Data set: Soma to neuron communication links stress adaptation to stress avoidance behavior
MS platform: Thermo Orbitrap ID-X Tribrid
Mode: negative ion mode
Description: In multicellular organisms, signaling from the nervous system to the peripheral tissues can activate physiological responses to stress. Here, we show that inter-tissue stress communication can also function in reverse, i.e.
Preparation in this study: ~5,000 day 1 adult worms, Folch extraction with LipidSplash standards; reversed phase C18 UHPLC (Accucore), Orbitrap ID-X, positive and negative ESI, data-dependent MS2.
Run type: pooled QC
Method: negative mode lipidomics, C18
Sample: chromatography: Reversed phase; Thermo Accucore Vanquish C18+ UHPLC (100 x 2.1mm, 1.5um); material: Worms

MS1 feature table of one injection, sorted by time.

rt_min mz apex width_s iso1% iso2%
17.87 668.6196 8.1e6 5 44 11
17.87 731.6148 4.5e6 6 46 13
17.87 828.6016 1.7e6 6 55 16
17.87 704.5958 1.1e6 8 49 33
17.87 810.6432 8.8e5 6 59 14
17.87 790.6556 8.8e5 6 46 -
17.87 782.6116 6.0e5 6 45 12
17.87 873.7054 5.9e5 9 47 12
17.89 886.6975 3.4e6 8 54 19
17.89 786.6007 2.4e6 8 49 12
17.92 758.6060 1.2e6 8 55 10
17.97 903.7156 2.0e6 9 57 17
17.97 259.1185 5.3e5 179 - -
17.99 918.7238 1.1e6 8 60 22
18.09 710.6299 2.6e7 6 47 11
18.09 650.6086 5.8e6 8 44 11
18.09 713.6042 4.1e6 6 46 11
18.09 680.6192 2.0e6 6 43 -
18.09 686.5852 1.3e6 8 44 27
18.09 810.5909 1.3e6 6 54 -
18.09 792.6325 9.8e5 6 47 -
18.09 772.6450 7.6e5 6 52 -
18.12 627.5564 2.5e6 8 42 11
18.17 668.6194 1.7e7 6 44 10
18.17 742.6559 2.4e6 8 48 13
18.17 671.5939 1.2e6 6 45 -
18.20 751.6446 4.7e6 6 52 16
18.20 800.6162 2.5e6 8 55 14
18.20 681.5668 1.1e6 11 43 12
18.20 900.7129 9.9e5 6 - -
18.22 794.4070 1.5e7 8 38 7
18.22 797.3816 5.4e6 6 33 6
18.22 655.5512 1.0e6 6 35 -
18.22 856.4224 8.2e5 6 - -
18.22 770.3628 7.3e5 6 - -
18.22 698.6299 6.7e5 6 49 -
18.25 313.0782 7.4e5 6 - -
18.25 894.3679 5.1e5 9 59 -
18.27 710.6297 1.3e8 8 47 11
18.27 650.6086 2.8e7 8 46 10
18.27 680.6191 1.3e7 8 47 -
18.27 686.5850 2.9e6 8 50 27
18.27 755.6032 2.9e6 12 44 12
18.27 696.6142 9.2e5 8 46 -
18.27 1303.2277 8.1e5 6 - -
18.27 796.6665 6.8e5 8 58 -
18.27 934.8792 5.9e5 6 77 -
18.30 713.6040 1.2e7 8 49 11
18.30 792.6323 2.6e6 8 52 13
18.30 1362.2453 2.5e6 5 90 44
18.30 810.5906 2.5e6 6 62 19
18.30 772.6449 2.1e6 8 56 18
18.30 764.6009 1.2e6 6 43 -
18.30 683.5932 9.1e5 6 42 -
18.32 783.6710 1.6e6 8 57 12
18.32 781.6554 5.7e5 5 47 -
18.35 742.6560 7.0e6 6 44 13
18.35 682.6349 2.2e6 6 51 13
18.35 900.7132 2.1e6 8 54 18
18.37 745.6306 1.3e6 6 48 12
18.55 724.6457 2.1e7 6 50 12
18.55 664.6244 4.6e6 6 45 11
18.55 755.6035 3.6e6 8 48 11
18.55 727.6201 2.3e6 8 48 12
18.55 451.4517 2.1e6 6 41 -
18.55 795.6287 9.5e5 6 60 -
18.55 700.6011 8.0e5 8 49 35
18.55 786.6608 5.0e5 8 58 -
18.55 707.5827 4.8e5 11 54 13
18.58 694.6350 5.7e6 6 49 -
18.58 824.6067 6.7e5 6 60 -
18.58 806.6482 6.4e5 6 49 -
18.63 756.6713 1.6e6 6 55 -
18.63 313.0783 5.3e5 6 - -
18.63 914.7288 4.9e5 6 64 19
18.65 682.6350 3.7e6 6 48 11
18.65 685.6093 5.3e5 6 41 -
18.68 712.6456 1.4e6 6 46 13
18.70 832.4791 8.9e5 6 47 -
18.73 724.6455 3.1e7 6 50 12
18.73 664.6242 6.8e6 6 46 11
18.73 727.6198 4.9e6 6 48 12
18.73 700.6009 1.5e6 6 40 24
18.73 824.6064 1.5e6 6 54 22
18.73 806.6481 1.2e6 6 59 -
18.73 786.6605 9.3e5 6 49 -
18.73 794.5960 7.9e5 8 59 21
18.73 778.6166 5.2e5 6 - -
18.73 634.6127 5.1e5 8 48 -
18.75 694.6349 2.4e7 8 47 12
18.75 697.6093 2.4e6 8 49 11
18.75 670.5905 5.0e5 8 52 -
18.75 756.6507 4.8e5 6 - -
18.78 756.6713 7.1e6 8 47 12
18.78 759.6458 1.3e6 8 53 -
18.81 732.6271 5.3e5 6 43 -
18.86 465.4674 5.7e5 8 34 -
18.88 665.5722 1.2e6 6 43 10
18.91 772.4857 4.9e5 11 96 -
18.98 738.6612 7.9e6 6 49 12
18.98 678.6396 1.5e6 6 50 -
18.98 741.6357 1.1e6 6 50 -
18.98 714.6168 5.1e5 6 53 -
19.01 708.6506 2.5e6 6 48 -
19.03 770.6870 1.8e6 6 52 -
19.06 696.6504 9.5e6 8 49 11
19.06 699.6251 5.4e5 8 - -
19.08 655.5877 8.5e5 6 45 -
19.08 798.3939 7.0e5 6 37 35
19.08 994.7825 5.1e5 8 70 20
19.11 822.4384 2.0e7 8 40 8
19.11 825.4129 5.5e6 8 37 9
19.11 884.4535 1.1e6 8 47 -
19.11 922.3996 7.8e5 9 58 17
19.11 726.6612 6.8e5 8 - -
19.14 738.6612 2.1e7 6 48 10
19.14 678.6395 4.3e6 6 44 12
19.14 683.5825 3.6e6 6 45 14
19.14 741.6356 2.2e6 8 46 13
19.14 714.6166 9.3e5 6 43 23
19.14 820.6639 6.0e5 6 50 -
19.16 708.6506 4.7e6 6 48 -
19.16 741.6814 7.2e5 6 28 -
19.19 770.6871 3.0e6 6 51 15
19.36 752.6766 8.2e6 6 50 13
19.36 692.6551 1.6e6 6 44 -
19.36 755.6511 9.5e5 6 50 -
19.39 722.6662 1.6e6 6 - -
19.47 710.6661 3.5e6 6 49 13
19.47 860.5100 7.0e5 6 44 -
19.47 740.6766 6.6e5 8 44 -
19.49 479.4829 1.2e6 6 32 -
19.49 1030.7829 6.1e5 6 65 27
19.52 754.6925 7.8e5 6 45 -
19.54 722.6661 4.2e6 6 50 -
19.54 784.7026 4.0e6 6 53 13
19.54 313.0783 4.9e5 6 - -
19.62 966.7877 1.4e6 6 64 -
19.67 994.7824 5.5e5 8 60 -
19.72 736.6817 2.4e6 6 52 12
19.75 968.8032 9.8e5 6 58 -
19.77 724.6818 2.7e6 6 54 11
19.77 1074.7197 5.6e5 6 47 -
19.80 850.4696 3.8e7 6 41 10
19.80 283.2642 8.2e6 125 20 2
19.80 853.4440 5.0e6 6 43 9
19.80 912.4849 1.7e6 6 47 11
19.80 1008.7980 1.1e6 6 65 31
19.80 256.2361 8.8e5 264 - -
19.80 950.4305 8.0e5 6 57 19
19.80 1014.7873 7.7e5 6 63 23
19.80 826.4254 6.3e5 6 45 36
19.82 768.7076 9.3e5 6 49 10
19.82 982.7824 7.7e5 6 60 23
19.95 738.6975 9.7e5 6 53 15
20.05 994.8190 6.6e5 6 60 -
20.15 992.8035 5.3e5 6 65 -
20.25 878.5009 3.3e7 6 45 10
20.25 881.4747 2.4e6 6 42 -
20.25 940.5158 1.2e6 6 51 -
20.25 994.8186 5.5e5 8 75 -
20.41 994.8191 1.4e6 6 68 -
20.48 996.8338 7.9e5 7 66 23
20.58 906.5321 2.0e7 6 49 12
20.58 909.5059 6.9e5 6 52 -
20.58 968.5468 4.9e5 4 - -
20.84 934.5630 5.2e6 4 50 12
21.06 962.5940 7.5e5 4 56 15
21.39 287.9941 6.4e6 304 5 -
21.42 288.9941 5.4e5 265 - -
21.50 288.0304 1.2e6 141 7 4
21.87 389.3088 2.5e6 288 - -
21.88 283.2641 7.4e6 287 18 -
22.48 390.3126 5.7e5 288 - -
26.35 305.0229 4.2e6 6 9 2
26.35 387.0257 3.5e6 6 11 2
26.35 469.0287 2.1e6 6 12 3
26.35 551.0318 1.5e6 6 14 4
26.35 633.0348 8.8e5 5 19 4
26.35 715.0376 5.8e5 5 20 -
